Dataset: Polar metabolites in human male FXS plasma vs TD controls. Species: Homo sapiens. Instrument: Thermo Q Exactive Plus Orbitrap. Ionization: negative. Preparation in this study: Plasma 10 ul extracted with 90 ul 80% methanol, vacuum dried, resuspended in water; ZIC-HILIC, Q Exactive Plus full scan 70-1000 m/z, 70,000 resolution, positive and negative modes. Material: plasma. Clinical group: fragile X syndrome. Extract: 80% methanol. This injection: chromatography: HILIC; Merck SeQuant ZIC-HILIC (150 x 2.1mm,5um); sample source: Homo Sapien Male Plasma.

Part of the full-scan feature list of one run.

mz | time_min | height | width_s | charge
146.045 | 5.16 | 1.3e5 | 10 | -
168.049 | 5.16 | 8.2e4 | 30 | -
366.963 | 5.16 | 6.7e4 | 9 | -
194.939 | 5.19 | 1.9e5 | 30 | -
267.110 | 5.19 | 1.1e5 | 26 | -
190.050 | 5.19 | 9.5e4 | 19 | -
207.077 | 5.19 | 8.8e4 | 9 | -
239.092 | 5.19 | 6.9e4 | 9 | -
75.007 | 5.21 | 7.1e5 | 24 | -
304.053 | 5.21 | 2.1e5 | 9 | 1
137.023 | 5.21 | 1.0e5 | 135 | -
94.040 | 5.21 | 8.9e4 | 6 | -
107.049 | 5.21 | 7.0e4 | 11 | -
144.045 | 5.24 | 1.4e5 | 20 | -
94.991 | 5.24 | 1.1e5 | 29 | -
283.164 | 5.26 | 8.8e4 | 9 | 1
228.089 | 5.31 | 2.3e5 | 11 | -
204.088 | 5.31 | 1.7e5 | 21 | -
130.081 | 5.31 | 1.5e5 | 9 | -
203.057 | 5.31 | 1.2e5 | 4 | -
213.078 | 5.31 | 9.5e4 | 9 | -
103.014 | 5.31 | 9.2e4 | 13 | -
215.057 | 5.31 | 8.1e4 | 7 | -
92.032 | 5.31 | 7.9e4 | 16 | -
106.048 | 5.31 | 7.8e4 | 6 | -
149.054 | 5.31 | 7.5e4 | 6 | -
162.041 | 5.31 | 6.8e4 | 11 | -
220.084 | 5.31 | 6.8e4 | 4 | -
162.939 | 5.31 | 6.7e4 | 10 | -
89.025 | 5.33 | 8.0e5 | 10 | -
209.948 | 5.33 | 3.3e5 | 9 | -
74.992 | 5.33 | 7.2e4 | 20 | -
273.076 | 5.33 | 6.5e4 | 13 | -
89.027 | 5.35 | 2.6e5 | 24 | -
215.064 | 5.35 | 1.2e5 | 14 | -
236.953 | 5.35 | 8.3e4 | 17 | -
295.920 | 5.35 | 6.6e4 | 22 | -
235.953 | 5.38 | 7.8e5 | 18 | -
181.036 | 5.38 | 5.4e5 | 16 | -
142.086 | 5.38 | 9.0e4 | 13 | -
82.040 | 5.40 | 6.8e5 | 26 | -
391.909 | 5.40 | 1.7e5 | 21 | -
314.931 | 5.40 | 1.4e5 | 19 | 1
151.061 | 5.40 | 1.2e5 | 20 | -
137.046 | 5.40 | 1.2e5 | 14 | -
140.045 | 5.40 | 1.1e5 | 19 | -
79.029 | 5.40 | 8.3e4 | 19 | -
135.038 | 5.40 | 7.9e4 | 7 | -
72.008 | 5.40 | 7.2e4 | 10 | -
150.041 | 5.40 | 6.5e4 | 16 | -
160.070 | 5.40 | 6.5e4 | 11 | -
90.008 | 5.43 | 7.4e5 | 9 | -
122.071 | 5.43 | 2.4e5 | 23 | -
104.024 | 5.43 | 1.3e5 | 36 | -
315.928 | 5.43 | 8.6e4 | 21 | -
134.972 | 5.43 | 7.5e4 | 17 | -
153.066 | 5.43 | 7.4e4 | 23 | -
116.034 | 5.47 | 3.1e5 | 20 | -
154.086 | 5.47 | 7.4e4 | 14 | -
166.061 | 5.50 | 2.2e5 | 26 | -
203.093 | 5.50 | 2.0e5 | 21 | -
213.012 | 5.50 | 1.4e5 | 10 | -
142.040 | 5.50 | 1.4e5 | 30 | -
213.078 | 5.50 | 1.3e5 | 14 | -
182.046 | 5.50 | 1.3e5 | 7 | -
176.082 | 5.50 | 1.2e5 | 30 | -
616.107 | 5.50 | 1.2e5 | 20 | 1
117.045 | 5.50 | 1.1e5 | 24 | -
180.077 | 5.50 | 1.1e5 | 10 | -
190.062 | 5.50 | 1.1e5 | 13 | -
197.083 | 5.50 | 8.6e4 | 11 | -
219.088 | 5.50 | 8.4e4 | 10 | -
220.084 | 5.50 | 7.8e4 | 4 | -
278.116 | 5.50 | 7.3e4 | 7 | -
141.029 | 5.50 | 7.2e4 | 10 | -
187.097 | 5.50 | 7.1e4 | 20 | -
121.059 | 5.50 | 7.1e4 | 10 | -
109.003 | 5.52 | 4.1e5 | 128 | -
76.003 | 5.52 | 2.2e5 | 4 | -
128.028 | 5.52 | 1.3e5 | 16 | -
100.984 | 5.52 | 1.1e5 | 136 | -
170.046 | 5.52 | 9.4e4 | 19 | -
168.049 | 5.52 | 7.2e4 | 10 | -
139.003 | 5.52 | 6.4e4 | 9 | -
615.103 | 5.53 | 4.2e5 | 19 | -
96.976 | 5.55 | 6.1e5 | 23 | -
113.023 | 5.55 | 5.7e5 | 304 | -
184.097 | 5.55 | 4.6e5 | 17 | -
94.003 | 5.55 | 3.3e5 | 11 | -
115.014 | 5.55 | 1.9e5 | 9 | -
155.035 | 5.55 | 1.7e5 | 23 | -
185.046 | 5.55 | 1.4e5 | 20 | -
137.071 | 5.55 | 1.1e5 | 7 | -
136.014 | 5.55 | 1.1e5 | 11 | -
108.032 | 5.55 | 9.0e4 | 19 | -
100.003 | 5.55 | 9.0e4 | 43 | -
155.045 | 5.55 | 8.9e4 | 20 | -
196.072 | 5.55 | 8.7e4 | 17 | -
281.112 | 5.55 | 7.8e4 | 10 | -
227.068 | 5.55 | 7.3e4 | 7 | -
323.983 | 5.55 | 6.5e4 | 11 | -
168.041 | 5.55 | 6.5e4 | 13 | -
119.034 | 5.57 | 7.1e5 | 17 | -
307.048 | 5.57 | 6.1e5 | 17 | 2
151.006 | 5.57 | 5.4e5 | 16 | -
279.060 | 5.57 | 2.8e5 | 10 | 1
197.067 | 5.57 | 1.5e5 | 19 | -
155.009 | 5.57 | 1.4e5 | 16 | -
411.057 | 5.57 | 7.9e4 | 19 | -
218.104 | 5.57 | 7.9e4 | 11 | -
150.016 | 5.59 | 2.0e5 | 11 | -
94.982 | 5.59 | 1.1e5 | 17 | -
130.091 | 5.59 | 9.7e4 | 7 | -
339.123 | 5.59 | 8.4e4 | 13 | -
147.055 | 5.59 | 7.9e4 | 14 | -
304.053 | 5.60 | 3.4e5 | 19 | -
238.095 | 5.60 | 8.2e4 | 18 | -
379.978 | 5.62 | 6.0e5 | 14 | 1
103.002 | 5.62 | 8.8e4 | 13 | -
127.075 | 5.62 | 6.5e4 | 20 | -
149.045 | 5.64 | 6.1e5 | 14 | -
126.904 | 5.64 | 3.9e5 | 13 | -
303.000 | 5.64 | 2.7e5 | 13 | -
361.968 | 5.64 | 2.4e5 | 14 | 1
303.998 | 5.64 | 2.2e5 | 14 | -
201.113 | 5.64 | 1.1e5 | 20 | -
140.985 | 5.64 | 1.1e5 | 20 | -
126.027 | 5.64 | 7.5e4 | 21 | -
162.041 | 5.64 | 7.5e4 | 26 | -
75.007 | 5.66 | 6.6e5 | 16 | -
137.103 | 5.66 | 5.5e5 | 16 | -
197.092 | 5.66 | 8.8e4 | 14 | -
116.070 | 5.69 | 6.1e5 | 20 | -
178.072 | 5.69 | 1.4e5 | 24 | -
395.132 | 5.69 | 9.0e4 | 14 | -
381.975 | 5.69 | 8.7e4 | 23 | -
175.024 | 5.69 | 7.5e4 | 17 | -
165.076 | 5.71 | 4.5e5 | 14 | -
343.064 | 5.71 | 6.6e4 | 33 | -
138.055 | 5.71 | 6.5e4 | 13 | -
193.090 | 5.74 | 1.5e5 | 31 | -
136.998 | 5.74 | 9.8e4 | 20 | -
220.101 | 5.74 | 8.0e4 | 21 | -
213.077 | 5.74 | 7.4e4 | 9 | -
310.097 | 5.74 | 6.6e4 | 13 | -
158.035 | 5.76 | 1.2e5 | 9 | -
324.005 | 5.76 | 1.2e5 | 16 | -
328.023 | 5.76 | 1.2e5 | 14 | -
170.046 | 5.76 | 1.2e5 | 7 | -
354.107 | 5.76 | 9.2e4 | 11 | 1
245.078 | 5.76 | 8.2e4 | 13 | -
121.003 | 5.76 | 8.1e4 | 10 | -
235.073 | 5.76 | 7.7e4 | 21 | -
117.045 | 5.76 | 7.6e4 | 6 | -
170.081 | 5.76 | 7.0e4 | 14 | -
197.082 | 5.76 | 6.5e4 | 9 | -
154.057 | 5.78 | 4.0e5 | 14 | -
150.038 | 5.78 | 2.0e5 | 13 | -
323.008 | 5.78 | 1.5e5 | 13 | 1
267.066 | 5.78 | 7.4e4 | 31 | -
191.019 | 5.78 | 7.1e4 | 13 | -
133.013 | 5.81 | 7.8e5 | 37 | -
429.155 | 5.81 | 3.0e5 | 13 | 1
158.060 | 5.81 | 2.5e5 | 20 | -
399.986 | 5.81 | 7.8e4 | 17 | -
287.041 | 5.81 | 7.3e4 | 13 | -
147.029 | 5.83 | 2.5e5 | 19 | -
166.017 | 5.83 | 2.4e5 | 93 | -
116.049 | 5.83 | 2.2e5 | 17 | -
185.056 | 5.83 | 1.7e5 | 14 | -
238.127 | 5.83 | 1.5e5 | 100 | -
159.077 | 5.83 | 1.0e5 | 10 | -
317.995 | 5.83 | 9.5e4 | 11 | -
157.076 | 5.83 | 7.4e4 | 10 | -
320.162 | 5.83 | 6.4e4 | 11 | -
414.171 | 5.83 | 1.7e5 | 16 | 1
126.019 | 5.85 | 7.5e5 | 14 | -
243.992 | 5.85 | 1.7e5 | 13 | -
155.107 | 5.85 | 1.4e5 | 19 | -
187.072 | 5.85 | 1.3e5 | 16 | -
455.026 | 5.85 | 1.2e5 | 13 | -
437.015 | 5.85 | 1.0e5 | 11 | -
151.039 | 5.85 | 8.5e4 | 46 | -
215.093 | 5.85 | 7.6e4 | 9 | -
142.065 | 5.85 | 7.0e4 | 14 | -
395.973 | 5.85 | 6.9e4 | 13 | -
225.064 | 5.88 | 3.3e5 | 20 | -
89.013 | 5.88 | 1.9e5 | 11 | -
211.073 | 5.88 | 1.4e5 | 10 | -
169.051 | 5.88 | 1.3e5 | 23 | -
144.044 | 5.88 | 1.1e5 | 24 | -
122.071 | 5.88 | 1.0e5 | 27 | -
172.070 | 5.88 | 1.0e5 | 10 | -
119.043 | 5.88 | 9.9e4 | 10 | -
108.032 | 5.88 | 9.7e4 | 10 | -
172.051 | 5.88 | 9.6e4 | 11 | -
149.035 | 5.88 | 9.6e4 | 27 | -
172.991 | 5.88 | 8.4e4 | 21 | -
165.040 | 5.88 | 7.3e4 | 13 | -
180.077 | 5.88 | 7.1e4 | 10 | -
115.050 | 5.88 | 7.1e4 | 7 | -
95.060 | 5.88 | 7.0e4 | 6 | -
182.046 | 5.88 | 6.6e4 | 6 | -
152.034 | 5.88 | 6.3e4 | 11 | -
96.976 | 5.90 | 7.3e5 | 24 | -
94.976 | 5.90 | 1.6e5 | 11 | -
99.044 | 5.90 | 8.5e4 | 71 | -
84.044 | 5.90 | 7.6e4 | 19 | -
199.097 | 5.93 | 3.2e5 | 16 | -
79.956 | 5.93 | 2.0e5 | 29 | -
215.023 | 5.93 | 8.7e4 | 13 | -
203.092 | 5.95 | 1.5e5 | 14 | -
155.035 | 5.95 | 1.4e5 | 10 | -
98.035 | 5.95 | 1.4e5 | 14 | -
188.093 | 5.95 | 9.9e4 | 30 | -
212.057 | 5.95 | 9.2e4 | 10 | -
147.055 | 5.95 | 9.0e4 | 6 | -
156.951 | 5.95 | 8.3e4 | 16 | -
154.086 | 5.95 | 6.6e4 | 21 | -
397.989 | 5.95 | 7.1e4 | 11 | 1
173.056 | 5.97 | 3.6e5 | 17 | -
94.003 | 5.97 | 2.2e5 | 10 | -
93.045 | 5.97 | 1.9e5 | 20 | -
76.003 | 5.97 | 1.6e5 | 14 | -
167.057 | 5.97 | 1.6e5 | 83 | -
199.062 | 5.97 | 1.4e5 | 7 | -
142.040 | 5.97 | 1.3e5 | 13 | -
110.043 | 5.97 | 1.1e5 | 19 | -
158.081 | 5.97 | 9.8e4 | 9 | -
141.066 | 5.97 | 9.7e4 | 56 | -
176.082 | 5.97 | 9.5e4 | 17 | -
115.014 | 5.97 | 9.4e4 | 9 | -
115.029 | 5.97 | 9.4e4 | 9 | -
170.046 | 5.97 | 8.7e4 | 21 | -
117.045 | 5.97 | 8.6e4 | 13 | -
84.942 | 5.97 | 7.9e4 | 17 | -
307.994 | 5.97 | 7.2e4 | 13 | -
130.050 | 6.00 | 2.4e5 | 17 | -
376.934 | 6.00 | 1.1e5 | 10 | -
121.003 | 6.00 | 8.1e4 | 6 | -
134.972 | 6.00 | 7.6e4 | 20 | -
96.968 | 6.00 | 6.7e4 | 10 | -
243.124 | 6.00 | 6.5e4 | 19 | -
78.965 | 6.02 | 3.0e5 | 106 | -
167.034 | 6.02 | 1.3e5 | 14 | -
102.018 | 6.02 | 1.1e5 | 16 | -
172.964 | 6.02 | 8.6e4 | 10 | -
164.034 | 6.02 | 6.8e4 | 7 | -
274.880 | 6.02 | 6.6e4 | 6 | -
96.976 | 6.04 | 7.0e5 | 10 | -
194.905 | 6.04 | 5.0e5 | 104 | -
116.927 | 6.04 | 4.4e5 | 103 | -
255.088 | 6.04 | 1.8e5 | 16 | -
278.125 | 6.04 | 8.7e4 | 16 | -
124.006 | 6.04 | 6.5e4 | 6 | -
99.007 | 6.07 | 3.0e5 | 30 | -
110.974 | 6.09 | 2.7e5 | 104 | -
272.883 | 6.09 | 7.2e4 | 106 | -
327.180 | 6.09 | 6.4e4 | 74 | -
135.970 | 6.12 | 3.1e5 | 292 | -
123.901 | 6.12 | 2.9e5 | 6 | -
313.931 | 6.12 | 2.1e5 | 3 | -
136.990 | 6.12 | 1.6e5 | 21 | -
203.093 | 6.12 | 1.4e5 | 6 | -
259.010 | 6.12 | 1.4e5 | 4 | -
161.008 | 6.12 | 1.3e5 | 14 | -
203.057 | 6.12 | 1.2e5 | 6 | -
158.035 | 6.12 | 1.1e5 | 14 | -
169.051 | 6.12 | 1.1e5 | 9 | -
215.093 | 6.12 | 1.0e5 | 14 | -
340.203 | 6.12 | 9.0e4 | 77 | -
185.046 | 6.12 | 8.9e4 | 6 | -
174.041 | 6.12 | 7.2e4 | 6 | -
222.098 | 6.14 | 1.9e5 | 15 | 1
94.982 | 6.14 | 1.7e5 | 19 | -
201.034 | 6.14 | 1.6e5 | 14 | -
89.013 | 6.14 | 1.2e5 | 13 | -
166.050 | 6.14 | 9.7e4 | 83 | -
199.037 | 6.16 | 5.2e5 | 14 | -
185.042 | 6.16 | 2.3e5 | 14 | -
157.061 | 6.16 | 2.2e5 | 17 | -
157.025 | 6.16 | 1.5e5 | 14 | -
197.082 | 6.16 | 1.2e5 | 17 | -
221.154 | 6.16 | 1.0e5 | 67 | -
95.013 | 6.16 | 8.9e4 | 33 | -
215.067 | 6.16 | 8.4e4 | 14 | -
118.050 | 6.16 | 7.8e4 | 14 | -
102.026 | 6.16 | 7.5e4 | 23 | -
195.905 | 6.16 | 7.5e4 | 19 | -
241.038 | 6.17 | 1.3e5 | 14 | -
301.005 | 6.19 | 6.8e5 | 17 | 1
265.148 | 6.19 | 3.2e5 | 94 | 1
71.012 | 6.19 | 3.1e5 | 170 | -
139.006 | 6.19 | 2.7e5 | 90 | -
224.027 | 6.19 | 9.3e4 | 9 | -
298.156 | 6.19 | 7.7e4 | 79 | -
277.015 | 6.19 | 7.7e4 | 9 | -
225.036 | 6.19 | 7.4e4 | 16 | -
180.033 | 6.21 | 4.9e5 | 19 | -
97.028 | 6.21 | 3.4e5 | 342 | -
217.028 | 6.21 | 1.9e5 | 14 | -
142.040 | 6.21 | 1.4e5 | 14 | -
259.130 | 6.21 | 1.2e5 | 14 | -
217.108 | 6.21 | 1.2e5 | 17 | -
127.075 | 6.21 | 1.1e5 | 21 | -
96.044 | 6.21 | 7.4e4 | 10 | -
172.991 | 6.21 | 7.3e4 | 10 | -
153.030 | 6.24 | 5.5e5 | 14 | -
297.153 | 6.24 | 3.7e5 | 89 | -
339.200 | 6.24 | 3.7e5 | 89 | -
113.034 | 6.24 | 1.9e5 | 23 | -
127.039 | 6.24 | 1.1e5 | 64 | -
155.035 | 6.24 | 9.8e4 | 6 | -
172.949 | 6.24 | 9.7e4 | 13 | -
143.070 | 6.24 | 9.6e4 | 56 | -
215.056 | 6.24 | 9.2e4 | 76 | -
98.035 | 6.24 | 8.6e4 | 6 | -
320.048 | 6.24 | 7.9e4 | 16 | -
203.056 | 6.24 | 7.6e4 | 6 | -
234.932 | 6.24 | 6.9e4 | 4 | -
138.055 | 6.24 | 6.8e4 | 10 | -
162.959 | 6.24 | 6.7e4 | 10 | -
615.103 | 6.24 | 8.3e4 | 19 | -
146.081 | 6.26 | 7.7e5 | 16 | -
307.048 | 6.26 | 5.6e5 | 18 | 2
326.188 | 6.26 | 1.9e5 | 79 | -
76.003 | 6.26 | 1.7e5 | 7 | -
94.992 | 6.26 | 1.2e5 | 17 | -
191.093 | 6.26 | 1.1e5 | 14 | -
245.066 | 6.26 | 8.3e4 | 14 | -
136.998 | 6.26 | 8.0e4 | 7 | -
172.051 | 6.26 | 7.7e4 | 6 | -
315.072 | 6.26 | 7.3e4 | 16 | -
194.939 | 6.28 | 3.1e5 | 51 | -
135.011 | 6.28 | 2.0e5 | 87 | -
158.071 | 6.28 | 1.3e5 | 14 | -
137.939 | 6.28 | 1.2e5 | 61 | -
171.040 | 6.28 | 1.1e5 | 20 | -
212.057 | 6.28 | 1.1e5 | 6 | -
164.034 | 6.28 | 8.2e4 | 13 | -
220.083 | 6.28 | 7.9e4 | 5 | -
78.973 | 6.28 | 6.6e4 | 13 | -
293.034 | 6.29 | 6.7e4 | 14 | -
133.991 | 6.31 | 1.1e5 | 110 | -
103.002 | 6.31 | 1.1e5 | 33 | -
168.049 | 6.31 | 8.5e4 | 40 | -
117.054 | 6.31 | 7.5e4 | 17 | -
191.019 | 6.33 | 7.1e5 | 17 | -
167.020 | 6.33 | 2.8e5 | 16 | -
197.031 | 6.33 | 1.0e5 | 13 | -
130.040 | 6.38 | 7.9e5 | 7 | -
105.045 | 6.38 | 7.7e5 | 10 | -
213.089 | 6.38 | 2.9e5 | 16 | -
123.019 | 6.38 | 2.4e5 | 9 | -
188.057 | 6.38 | 2.4e5 | 7 | -
150.030 | 6.38 | 2.2e5 | 16 | -
174.066 | 6.38 | 2.0e5 | 7 | -
135.067 | 6.38 | 1.8e5 | 6 | -
158.071 | 6.38 | 1.7e5 | 6 | -
143.045 | 6.38 | 1.6e5 | 14 | -
178.061 | 6.38 | 1.6e5 | 7 | -
162.078 | 6.38 | 1.6e5 | 6 | -
89.013 | 6.38 | 1.5e5 | 9 | -
191.093 | 6.38 | 1.4e5 | 4 | -
211.073 | 6.38 | 1.3e5 | 24 | -
140.045 | 6.38 | 1.3e5 | 6 | -
204.088 | 6.38 | 1.2e5 | 9 | -
199.062 | 6.38 | 1.2e5 | 6 | -
199.073 | 6.38 | 1.2e5 | 9 | -
147.030 | 6.38 | 1.2e5 | 20 | -
169.051 | 6.38 | 1.1e5 | 9 | -
188.093 | 6.38 | 1.1e5 | 7 | -
172.051 | 6.38 | 1.0e5 | 6 | -
244.084 | 6.38 | 1.0e5 | 7 | -
126.055 | 6.38 | 9.7e4 | 77 | -
218.068 | 6.38 | 9.0e4 | 6 | -
147.055 | 6.38 | 8.4e4 | 6 | -
213.077 | 6.38 | 8.3e4 | 11 | -
89.036 | 6.38 | 7.7e4 | 6 | -
218.104 | 6.38 | 7.6e4 | 7 | -
222.078 | 6.38 | 6.7e4 | 10 | -
256.059 | 6.38 | 6.4e4 | 33 | -
269.055 | 6.38 | 8.1e4 | 10 | -
108.019 | 6.40 | 5.0e5 | 11 | -
138.066 | 6.40 | 3.7e5 | 7 | -
200.094 | 6.40 | 2.3e5 | 7 | -
161.082 | 6.40 | 2.2e5 | 9 | -
152.045 | 6.40 | 2.1e5 | 11 | -
138.030 | 6.40 | 2.0e5 | 7 | -
120.019 | 6.40 | 2.0e5 | 7 | -
191.057 | 6.40 | 1.9e5 | 7 | -
165.077 | 6.40 | 1.7e5 | 9 | -
142.040 | 6.40 | 1.4e5 | 6 | -
98.035 | 6.40 | 1.3e5 | 6 | -
233.078 | 6.40 | 1.3e5 | 10 | -
176.046 | 6.40 | 1.1e5 | 10 | -
158.035 | 6.40 | 1.1e5 | 7 | -
115.050 | 6.40 | 1.1e5 | 13 | -
203.057 | 6.40 | 1.0e5 | 7 | -
176.082 | 6.40 | 1.0e5 | 14 | -
